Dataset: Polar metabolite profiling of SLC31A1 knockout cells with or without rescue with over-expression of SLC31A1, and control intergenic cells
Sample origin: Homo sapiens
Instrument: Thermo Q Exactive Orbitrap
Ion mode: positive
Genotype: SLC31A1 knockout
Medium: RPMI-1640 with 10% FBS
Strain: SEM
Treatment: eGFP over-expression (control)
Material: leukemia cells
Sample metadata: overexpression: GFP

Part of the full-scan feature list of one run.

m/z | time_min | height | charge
422.871 | 17.90 | 4.3e5 | -
994.703 | 17.90 | 2.9e5 | -
856.269 | 17.90 | 2.7e5 | -
274.786 | 17.90 | 2.6e5 | -
514.834 | 17.90 | 2.5e5 | -
678.814 | 17.90 | 2.5e5 | -
208.944 | 17.90 | 2.4e5 | -
487.842 | 17.93 | 1.7e6 | -
866.728 | 17.93 | 1.7e6 | -
605.792 | 17.93 | 1.3e6 | -
128.993 | 17.93 | 1.2e6 | -
771.785 | 17.93 | 1.2e6 | -
234.930 | 17.93 | 1.1e6 | -
274.926 | 17.93 | 1.0e6 | -
711.756 | 17.93 | 9.6e5 | -
795.739 | 17.93 | 7.8e5 | -
908.747 | 17.93 | 7.1e5 | -
765.742 | 17.93 | 6.5e5 | -
645.811 | 17.93 | 5.3e5 | -
106.989 | 17.93 | 5.1e5 | -
426.868 | 17.93 | 4.6e5 | -
274.890 | 17.93 | 4.4e5 | -
234.902 | 17.93 | 4.4e5 | -
168.954 | 17.93 | 4.2e5 | -
941.721 | 17.93 | 3.9e5 | -
242.284 | 17.93 | 3.6e5 | -
359.896 | 17.93 | 2.9e5 | -
529.845 | 17.93 | 2.7e5 | -
741.285 | 17.93 | 2.7e5 | -
84.969 | 17.93 | 2.5e5 | -
526.832 | 17.95 | 2.4e6 | -
248.931 | 17.95 | 1.3e6 | -
659.778 | 17.95 | 1.0e6 | -
234.908 | 17.95 | 9.7e5 | -
128.963 | 17.95 | 6.1e5 | -
170.950 | 17.95 | 5.8e5 | -
593.832 | 17.95 | 5.5e5 | -
340.865 | 17.95 | 5.5e5 | -
783.778 | 17.95 | 4.8e5 | -
408.870 | 17.95 | 4.1e5 | -
357.908 | 17.95 | 4.0e5 | -
465.886 | 17.95 | 3.8e5 | -
140.068 | 17.95 | 3.5e5 | -
286.928 | 17.95 | 3.3e5 | -
612.838 | 17.95 | 3.1e5 | -
186.956 | 17.95 | 2.9e5 | -
234.821 | 17.95 | 2.8e5 | -
274.790 | 17.95 | 2.7e5 | -
84.970 | 17.95 | 2.5e5 | -
186.944 | 17.95 | 2.4e5 | -
77.642 | 17.95 | 2.2e5 | -
128.960 | 17.98 | 1.8e6 | -
212.033 | 17.98 | 1.6e6 | -
128.915 | 17.98 | 1.2e6 | -
140.959 | 17.98 | 7.5e5 | -
504.850 | 17.98 | 6.3e5 | -
128.937 | 17.98 | 5.8e5 | -
743.760 | 17.98 | 5.0e5 | -
128.969 | 17.98 | 4.5e5 | -
890.710 | 17.98 | 4.2e5 | -
342.897 | 17.98 | 4.1e5 | -
827.742 | 17.98 | 4.0e5 | -
236.933 | 17.98 | 3.1e5 | -
86.909 | 17.98 | 2.9e5 | -
142.967 | 18.01 | 7.2e5 | -
234.933 | 18.01 | 4.3e5 | -
355.899 | 18.01 | 3.4e5 | -
418.871 | 18.03 | 1.9e5 | -
105.042 | 18.06 | 9.6e5 | -
84.911 | 18.06 | 6.2e5 | -
78.956 | 18.09 | 2.6e6 | -
128.949 | 18.09 | 2.6e6 | -
736.749 | 18.09 | 6.6e5 | -
714.741 | 18.09 | 5.8e5 | -
228.006 | 18.09 | 4.7e5 | -
842.714 | 18.09 | 2.2e5 | -
674.749 | 18.11 | 1.4e6 | -
608.777 | 18.11 | 1.4e6 | -
630.785 | 18.11 | 8.7e5 | -
652.767 | 18.11 | 8.1e5 | -
780.713 | 18.11 | 5.8e5 | -
714.767 | 18.11 | 5.7e5 | -
692.785 | 18.11 | 5.6e5 | -
670.803 | 18.11 | 5.2e5 | -
820.733 | 18.11 | 4.3e5 | -
798.749 | 18.11 | 4.1e5 | -
758.731 | 18.11 | 4.0e5 | -
144.920 | 18.11 | 3.5e5 | -
838.768 | 18.11 | 2.4e5 | -
610.776 | 18.11 | 2.3e5 | -
440.838 | 18.14 | 2.0e6 | -
94.930 | 18.14 | 2.0e6 | -
436.841 | 18.14 | 1.8e6 | -
502.838 | 18.14 | 1.1e6 | -
546.803 | 18.14 | 1.1e6 | -
524.821 | 18.14 | 1.1e6 | -
608.803 | 18.14 | 8.5e5 | -
586.821 | 18.14 | 6.9e5 | -
542.857 | 18.14 | 5.7e5 | -
374.866 | 18.14 | 5.3e5 | -
